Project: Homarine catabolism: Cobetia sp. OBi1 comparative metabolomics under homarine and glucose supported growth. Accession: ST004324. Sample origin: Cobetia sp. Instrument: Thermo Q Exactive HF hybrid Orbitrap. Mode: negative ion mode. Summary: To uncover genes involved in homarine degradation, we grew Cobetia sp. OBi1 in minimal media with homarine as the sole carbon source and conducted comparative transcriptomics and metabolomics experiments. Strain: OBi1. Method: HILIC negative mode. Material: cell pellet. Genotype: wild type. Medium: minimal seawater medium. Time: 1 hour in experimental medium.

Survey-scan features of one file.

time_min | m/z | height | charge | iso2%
10.77 | 613.129 | 8.3e4 | - | -
10.78 | 125.035 | 8.9e4 | - | -
10.78 | 146.058 | 8.5e4 | - | -
10.78 | 115.014 | 4.9e4 | - | -
10.78 | 128.009 | 4.2e4 | - | -
10.80 | 61.998 | 1.7e5 | - | -
10.80 | 265.945 | 1.2e5 | - | -
10.80 | 268.206 | 1.1e5 | - | -
10.80 | 162.048 | 7.0e4 | - | -
10.80 | 469.118 | 4.8e4 | - | -
10.81 | 61.115 | 2.4e5 | - | -
10.83 | 61.036 | 9.6e4 | - | -
10.83 | 112.014 | 3.7e4 | - | -
10.84 | 243.027 | 8.8e4 | - | -
10.84 | 345.050 | 7.9e4 | - | -
10.84 | 112.039 | 6.9e4 | - | -
10.84 | 433.099 | 5.8e4 | - | -
10.84 | 101.071 | 5.7e4 | - | -
10.86 | 454.121 | 1.1e5 | - | -
10.86 | 455.122 | 7.7e4 | - | -
10.88 | 339.904 | 1.4e5 | - | -
10.88 | 117.091 | 3.5e4 | - | -
10.89 | 322.114 | 1.4e5 | - | -
10.89 | 435.123 | 1.4e5 | - | -
10.89 | 140.985 | 1.4e5 | - | -
10.89 | 180.059 | 9.1e4 | - | -
10.89 | 108.019 | 5.1e4 | - | -
10.89 | 88.987 | 4.9e4 | - | -
10.89 | 72.016 | 4.2e4 | - | -
10.91 | 167.043 | 1.6e5 | - | -
10.91 | 94.996 | 6.0e4 | - | -
10.92 | 103.014 | 4.7e4 | - | -
10.92 | 366.106 | 3.0e4 | - | -
10.94 | 193.035 | 1.9e5 | - | -
10.94 | 105.935 | 1.2e5 | - | -
10.94 | 125.023 | 9.7e4 | - | -
10.94 | 367.106 | 8.3e4 | - | -
10.94 | 298.114 | 8.3e4 | - | -
10.94 | 377.002 | 6.7e4 | - | -
10.94 | 313.113 | 5.2e4 | - | -
10.94 | 171.138 | 4.6e4 | - | -
10.94 | 103.002 | 4.3e4 | - | -
10.94 | 360.009 | 3.5e4 | - | -
10.95 | 225.061 | 1.9e5 | - | -
10.95 | 131.034 | 1.8e5 | - | -
10.95 | 213.016 | 1.2e5 | - | -
10.95 | 361.007 | 9.1e4 | - | -
10.95 | 325.114 | 9.0e4 | - | -
10.95 | 95.013 | 8.2e4 | - | -
10.95 | 519.015 | 5.7e4 | - | -
10.95 | 99.044 | 5.2e4 | - | -
10.95 | 153.016 | 4.8e4 | - | -
10.95 | 97.028 | 4.5e4 | - | -
10.95 | 123.019 | 3.2e4 | - | -
10.98 | 348.870 | 1.0e5 | - | -
10.98 | 228.070 | 1.0e5 | - | -
10.98 | 77.968 | 9.2e4 | - | -
10.98 | 175.061 | 7.0e4 | - | -
10.98 | 66.009 | 5.3e4 | - | -
10.98 | 134.046 | 5.1e4 | - | -
10.98 | 84.019 | 3.6e4 | - | -
10.98 | 154.086 | 2.7e4 | - | -
11.00 | 210.931 | 2.2e5 | - | -
11.00 | 121.051 | 1.5e5 | - | -
11.00 | 123.055 | 1.1e5 | - | -
11.00 | 148.051 | 1.1e5 | - | -
11.00 | 122.035 | 9.7e4 | - | -
11.00 | 93.045 | 8.7e4 | - | -
11.00 | 96.056 | 6.4e4 | - | -
11.00 | 162.066 | 6.1e4 | - | -
11.00 | 241.044 | 5.6e4 | - | -
11.00 | 146.071 | 4.3e4 | - | -
11.00 | 90.027 | 4.0e4 | - | -
11.00 | 189.077 | 4.0e4 | - | -
11.00 | 218.067 | 4.0e4 | - | -
11.00 | 170.996 | 3.6e4 | - | -
11.00 | 173.082 | 3.3e4 | - | -
11.01 | 105.045 | 1.3e5 | - | -
11.01 | 141.016 | 7.4e4 | - | -
11.01 | 90.009 | 6.2e4 | - | -
11.01 | 239.023 | 6.2e4 | - | -
11.01 | 211.082 | 5.7e4 | - | -
11.01 | 83.013 | 5.4e4 | - | -
11.01 | 93.008 | 4.9e4 | - | -
11.01 | 139.050 | 4.7e4 | - | -
11.01 | 177.078 | 4.6e4 | - | -
11.01 | 116.024 | 4.5e4 | - | -
11.01 | 429.505 | 3.9e4 | - | -
11.03 | 95.060 | 2.4e5 | - | -
11.03 | 415.103 | 5.4e4 | - | -
11.04 | 158.058 | 2.1e5 | - | -
11.04 | 315.131 | 9.0e4 | - | -
11.04 | 227.100 | 5.1e4 | - | -
11.04 | 129.030 | 4.9e4 | - | -
11.04 | 221.012 | 4.5e4 | - | -
11.04 | 359.108 | 3.6e4 | - | -
11.04 | 429.490 | 3.5e4 | - | -
11.06 | 239.065 | 7.7e4 | - | -
11.06 | 298.990 | 6.9e4 | - | -
11.06 | 148.990 | 6.5e4 | - | -
11.06 | 195.905 | 6.4e4 | - | -
11.06 | 212.017 | 6.2e4 | - | -
11.06 | 61.009 | 4.7e4 | - | -
11.06 | 311.169 | 4.6e4 | - | -
11.06 | 206.049 | 3.9e4 | - | -
11.07 | 409.004 | 8.3e4 | - | -
11.07 | 118.980 | 8.0e4 | - | -
11.07 | 341.109 | 5.0e4 | - | -
11.11 | 266.071 | 4.0e4 | - | -
11.11 | 124.040 | 3.2e4 | - | -
11.12 | 540.054 | 1.5e5 | - | -
11.12 | 284.099 | 7.2e4 | - | -
11.12 | 353.009 | 6.3e4 | - | -
11.12 | 95.220 | 3.1e4 | - | -
11.14 | 179.043 | 1.6e5 | - | -
11.14 | 310.902 | 1.4e5 | - | -
11.14 | 278.001 | 7.8e4 | - | -
11.14 | 292.892 | 6.2e4 | - | -
11.14 | 317.000 | 4.8e4 | - | -
11.14 | 214.833 | 4.8e4 | - | -
11.14 | 336.899 | 4.1e4 | - | -
11.14 | 169.098 | 3.6e4 | - | -
11.15 | 155.946 | 1.0e5 | - | -
11.15 | 94.997 | 5.5e4 | - | -
11.15 | 162.066 | 4.4e4 | - | -
11.15 | 136.947 | 3.7e4 | - | -
11.15 | 173.082 | 3.0e4 | - | -
11.15 | 219.036 | 2.7e4 | - | -
11.17 | 90.970 | 7.9e4 | - | -
11.17 | 156.943 | 7.8e4 | - | -
11.17 | 117.928 | 7.0e4 | - | -
11.17 | 313.931 | 5.7e4 | - | -
11.17 | 233.924 | 4.5e4 | - | -
11.17 | 209.934 | 3.8e4 | - | -
11.17 | 234.921 | 3.8e4 | - | -
11.18 | 174.954 | 2.4e5 | - | -
11.18 | 141.000 | 2.3e5 | - | -
11.18 | 235.953 | 1.5e5 | - | -
11.18 | 663.105 | 1.5e5 | 1 | -
11.18 | 353.060 | 1.4e5 | - | -
11.18 | 194.939 | 1.2e5 | - | -
11.18 | 146.024 | 1.1e5 | - | -
11.18 | 283.638 | 9.6e4 | - | -
11.18 | 93.020 | 8.3e4 | - | -
11.18 | 283.629 | 6.1e4 | - | -
11.18 | 158.016 | 4.6e4 | - | -
11.18 | 239.140 | 4.6e4 | - | -
11.18 | 115.014 | 4.4e4 | - | -
11.18 | 311.902 | 3.6e4 | - | -
11.18 | 157.007 | 3.4e4 | - | -
11.20 | 148.112 | 9.3e4 | - | -
11.20 | 286.912 | 7.5e4 | - | -
11.20 | 272.883 | 5.2e4 | - | -
11.20 | 211.277 | 5.1e4 | - | -
11.20 | 439.999 | 4.3e4 | - | -
11.20 | 187.062 | 3.7e4 | - | -
11.20 | 215.009 | 3.2e4 | - | -
11.20 | 112.039 | 2.9e4 | - | -
11.21 | 80.916 | 2.6e5 | - | -
11.21 | 78.918 | 1.9e5 | - | -
11.21 | 68.024 | 5.8e4 | - | -
11.21 | 94.029 | 5.6e4 | - | -
11.21 | 212.877 | 5.5e4 | - | -
11.21 | 198.078 | 4.1e4 | - | -
11.23 | 341.993 | 4.4e4 | - | -
11.23 | 326.098 | 4.2e4 | - | -
11.23 | 132.029 | 4.0e4 | - | -
11.23 | 123.008 | 3.6e4 | - | -
11.23 | 189.077 | 3.4e4 | - | -
11.23 | 84.989 | 2.7e4 | - | -
11.24 | 170.996 | 4.0e4 | - | -
11.24 | 120.030 | 3.6e4 | - | -
11.24 | 165.040 | 2.8e4 | - | -
11.26 | 170.045 | 1.5e5 | - | -
11.26 | 241.012 | 1.3e5 | - | -
11.26 | 82.960 | 8.6e4 | - | -
11.26 | 326.109 | 8.0e4 | - | -
11.26 | 100.076 | 6.8e4 | - | -
11.26 | 362.022 | 6.7e4 | - | -
11.26 | 357.092 | 5.1e4 | - | -
11.28 | 388.014 | 1.4e5 | - | -
11.28 | 93.523 | 5.8e4 | - | -
11.28 | 111.008 | 4.3e4 | - | -
11.28 | 177.077 | 4.1e4 | - | -
11.28 | 119.024 | 2.7e4 | - | -
11.29 | 144.056 | 5.3e4 | - | -
11.29 | 126.055 | 3.6e4 | - | -
11.31 | 383.084 | 2.3e5 | - | -
11.31 | 121.040 | 9.1e4 | - | -
11.31 | 465.991 | 6.6e4 | - | -
11.31 | 189.053 | 4.1e4 | - | -
11.32 | 429.104 | 8.3e4 | - | -
11.32 | 451.087 | 7.7e4 | - | -
11.32 | 377.002 | 4.4e4 | - | -
11.34 | 129.018 | 1.4e5 | - | -
11.34 | 61.027 | 9.0e4 | - | -
11.34 | 191.019 | 4.5e4 | - | -
11.35 | 61.001 | 2.5e5 | - | -
11.35 | 397.989 | 1.5e5 | - | -
11.35 | 245.971 | 1.1e5 | - | -
11.35 | 94.963 | 4.6e4 | - | -
11.37 | 361.102 | 2.6e5 | - | -
11.37 | 141.000 | 1.9e5 | - | -
11.38 | 316.085 | 1.7e5 | - | -
11.38 | 184.001 | 1.4e5 | - | -
11.38 | 294.103 | 9.4e4 | - | -
11.38 | 212.132 | 7.5e4 | - | -
11.38 | 128.009 | 5.2e4 | - | -
11.41 | 146.078 | 2.3e5 | - | -
11.41 | 92.024 | 2.2e5 | - | -
11.41 | 146.013 | 2.2e5 | - | -
11.41 | 136.051 | 1.8e5 | - | -
11.41 | 100.039 | 1.7e5 | - | -
11.41 | 61.998 | 1.6e5 | - | -
11.41 | 163.062 | 1.2e5 | - | -
11.41 | 61.027 | 1.2e5 | - | -
11.41 | 150.066 | 1.1e5 | - | -
11.41 | 122.035 | 1.1e5 | - | -
11.41 | 171.067 | 1.1e5 | - | -
11.41 | 107.024 | 1.0e5 | - | -
11.41 | 186.078 | 9.7e4 | - | -
11.41 | 133.051 | 9.4e4 | - | -
11.41 | 138.067 | 9.2e4 | - | -
11.41 | 103.052 | 7.7e4 | - | -
11.41 | 183.970 | 6.7e4 | - | -
11.41 | 96.056 | 6.7e4 | - | -
11.41 | 61.009 | 6.3e4 | - | -
11.41 | 139.937 | 6.2e4 | - | -
11.41 | 357.134 | 6.1e4 | - | -
11.43 | 134.035 | 1.2e5 | - | -
11.43 | 76.987 | 1.1e5 | - | -
11.44 | 125.899 | 2.0e5 | - | -
11.44 | 487.366 | 1.8e5 | - | -
11.44 | 145.589 | 1.7e5 | - | -
11.44 | 146.503 | 1.7e5 | - | -
11.44 | 337.063 | 1.4e5 | - | -
11.44 | 487.344 | 1.2e5 | - | -
11.44 | 568.205 | 1.0e5 | - | -
11.44 | 107.933 | 7.8e4 | - | -
11.44 | 122.024 | 7.2e4 | - | -
11.44 | 129.031 | 7.0e4 | - | -
11.44 | 115.014 | 5.5e4 | - | -
11.44 | 349.019 | 4.8e4 | - | -
11.46 | 94.029 | 6.6e4 | - | -
11.46 | 171.138 | 5.3e4 | - | -
11.47 | 331.055 | 1.2e5 | - | -
11.47 | 196.054 | 6.0e4 | - | -
11.49 | 131.035 | 1.2e5 | - | -
11.49 | 298.034 | 6.9e4 | - | -
11.51 | 186.025 | 1.1e5 | - | -
11.52 | 499.199 | 2.3e5 | - | -
11.52 | 399.155 | 1.4e5 | - | -
11.52 | 297.041 | 6.4e4 | - | -
11.52 | 61.005 | 5.9e4 | - | -
11.54 | 258.038 | 1.0e5 | - | -
11.55 | 318.020 | 3.6e4 | - | -
11.57 | 145.013 | 7.8e4 | - | -
11.57 | 355.154 | 7.4e4 | - | -
11.57 | 377.002 | 3.5e4 | - | -
11.58 | 114.935 | 2.1e5 | - | -
11.58 | 266.940 | 1.0e5 | - | -
11.58 | 465.142 | 1.0e5 | - | -
11.58 | 227.099 | 6.2e4 | - | -
11.58 | 243.099 | 5.7e4 | - | -
11.60 | 188.962 | 9.9e4 | - | -
11.60 | 191.056 | 4.8e4 | - | -
11.60 | 227.058 | 2.9e4 | - | -
11.62 | 416.145 | 1.1e5 | - | -
11.62 | 572.223 | 9.2e4 | - | -
11.62 | 392.032 | 8.5e4 | - | -
11.62 | 280.021 | 7.6e4 | - | -
11.62 | 321.012 | 7.3e4 | - | -
11.62 | 375.131 | 4.2e4 | - | -
11.62 | 159.029 | 3.9e4 | - | -
11.62 | 437.141 | 3.5e4 | - | -
11.62 | 382.101 | 3.2e4 | - | -
11.62 | 165.040 | 3.2e4 | - | -
11.63 | 156.066 | 1.7e5 | - | -
11.63 | 108.529 | 1.3e5 | - | -
11.63 | 114.019 | 1.3e5 | - | -
11.65 | 94.962 | 4.9e4 | - | -
11.65 | 107.037 | 3.6e4 | - | -
11.65 | 227.102 | 3.5e4 | - | -
11.65 | 139.051 | 2.7e4 | - | -
11.66 | 486.187 | 1.9e5 | - | -
11.66 | 301.065 | 1.7e5 | - | -
11.66 | 389.126 | 6.3e4 | - | -
11.66 | 240.049 | 4.5e4 | - | -
11.66 | 109.941 | 3.9e4 | - | -
11.66 | 172.062 | 3.5e4 | - | -
11.66 | 61.009 | 3.3e4 | - | -
11.66 | 170.996 | 3.2e4 | - | -
11.66 | 160.051 | 2.9e4 | - | -
11.66 | 323.047 | 2.8e4 | - | -
11.68 | 131.035 | 1.1e5 | - | -
11.68 | 198.078 | 4.1e4 | - | -
11.68 | 177.077 | 4.0e4 | - | -
11.68 | 91.039 | 3.2e4 | - | -
11.68 | 108.039 | 3.1e4 | - | -
11.68 | 184.062 | 2.8e4 | - | -
11.69 | 160.061 | 6.9e4 | - | -
11.69 | 133.026 | 5.0e4 | - | -
11.71 | 287.050 | 2.0e5 | - | -
11.71 | 76.003 | 3.7e4 | - | -
11.71 | 205.960 | 3.4e4 | - | -
11.73 | 115.003 | 2.3e5 | - | -
11.73 | 105.935 | 1.4e5 | - | -
11.73 | 245.078 | 1.1e5 | - | -
11.73 | 173.046 | 4.7e4 | - | -
11.73 | 201.078 | 3.2e4 | - | -
11.73 | 239.140 | 3.2e4 | - | -
11.75 | 114.019 | 2.0e5 | - | -
11.76 | 154.011 | 2.5e5 | - | -
11.76 | 383.973 | 1.1e5 | - | -
11.76 | 341.109 | 6.2e4 | - | -
11.76 | 194.004 | 5.1e4 | - | -
11.76 | 143.054 | 3.9e4 | - | -
11.76 | 187.062 | 3.1e4 | - | -
11.76 | 160.948 | 2.7e4 | - | -
11.78 | 327.977 | 3.9e4 | - | -
11.80 | 203.067 | 5.1e4 | - | -
11.80 | 76.987 | 4.9e4 | - | -
11.80 | 139.975 | 3.0e4 | - | -
11.81 | 114.935 | 2.2e5 | - | -
11.81 | 235.953 | 1.8e5 | - | -
11.81 | 300.049 | 1.7e5 | - | -
11.81 | 98.060 | 1.2e5 | - | -
11.81 | 316.016 | 4.6e4 | - | -
11.81 | 360.006 | 3.5e4 | - | -
11.83 | 61.005 | 4.2e4 | - | -
11.83 | 348.054 | 2.9e4 | - | -
11.85 | 134.864 | 2.4e5 | - | -
11.85 | 156.996 | 2.0e5 | - | -
11.85 | 145.061 | 2.0e5 | - | -
11.85 | 121.051 | 1.8e5 | - | -
11.85 | 66.009 | 1.1e5 | - | -
11.85 | 346.872 | 8.5e4 | - | -
11.85 | 143.034 | 4.8e4 | - | -
11.85 | 114.055 | 4.5e4 | - | -
11.85 | 112.039 | 4.5e4 | - | -
11.85 | 93.018 | 4.5e4 | - | -
11.85 | 99.925 | 2.8e4 | - | -
11.86 | 210.931 | 1.7e5 | - | -
11.86 | 61.017 | 1.5e5 | - | -
11.86 | 239.017 | 1.0e5 | - | -
11.86 | 286.912 | 7.3e4 | - | -
11.86 | 68.024 | 6.4e4 | - | -
11.86 | 242.052 | 3.5e4 | - | -
11.86 | 247.094 | 3.0e4 | - | -
11.86 | 83.013 | 2.8e4 | - | -
11.88 | 174.040 | 3.5e4 | - | -
11.88 | 288.909 | 3.4e4 | - | -
11.88 | 138.030 | 3.3e4 | - | -
11.88 | 306.050 | 3.0e4 | - | -
11.90 | 211.001 | 9.8e4 | - | -
11.90 | 292.892 | 8.5e4 | - | -
11.90 | 212.017 | 7.7e4 | - | -
11.90 | 134.972 | 6.0e4 | - | -
11.90 | 212.877 | 5.8e4 | - | -
11.90 | 146.097 | 5.0e4 | - | -
11.90 | 140.993 | 4.8e4 | - | -
11.90 | 234.921 | 4.5e4 | - | -
11.90 | 143.070 | 3.8e4 | - | -
11.90 | 111.008 | 3.6e4 | - | -
11.90 | 120.030 | 3.2e4 | - | -
11.90 | 99.044 | 2.9e4 | - | -
11.91 | 206.163 | 5.2e4 | - | -
11.91 | 126.019 | 3.0e4 | - | -
11.93 | 310.902 | 1.8e5 | 1 | -
11.93 | 96.008 | 1.2e5 | - | -
11.93 | 269.090 | 5.4e4 | - | -
11.93 | 128.009 | 4.7e4 | - | -
11.93 | 177.040 | 4.0e4 | - | -
11.93 | 112.003 | 2.9e4 | - | -
11.95 | 131.035 | 1.7e5 | - | -
11.95 | 122.035 | 1.6e5 | - | -
11.95 | 133.051 | 1.2e5 | - | -
11.95 | 159.067 | 1.1e5 | - | -
11.95 | 80.974 | 1.0e5 | - | -
11.95 | 189.077 | 8.4e4 | - | -
11.95 | 146.071 | 6.6e4 | - | -
11.95 | 156.943 | 6.4e4 | - | -
11.95 | 135.055 | 5.5e4 | - | -
11.95 | 134.071 | 5.3e4 | - | -
11.95 | 233.924 | 4.9e4 | - | -
11.95 | 110.043 | 4.3e4 | - | -
11.95 | 110.024 | 4.0e4 | - | -
11.95 | 171.019 | 3.9e4 | - | -
11.95 | 152.046 | 3.6e4 | - | -
11.95 | 135.067 | 3.3e4 | - | -
11.95 | 108.039 | 3.1e4 | - | -
11.97 | 155.946 | 8.6e4 | - | -
11.97 | 159.011 | 3.8e4 | - | -
11.98 | 429.125 | 7.7e4 | - | -
11.98 | 192.988 | 6.3e4 | - | -
11.98 | 248.078 | 5.2e4 | - | -
11.98 | 531.242 | 5.1e4 | - | -
11.98 | 95.984 | 4.9e4 | - | -
11.98 | 296.087 | 4.6e4 | - | -
11.98 | 123.019 | 3.6e4 | - | -
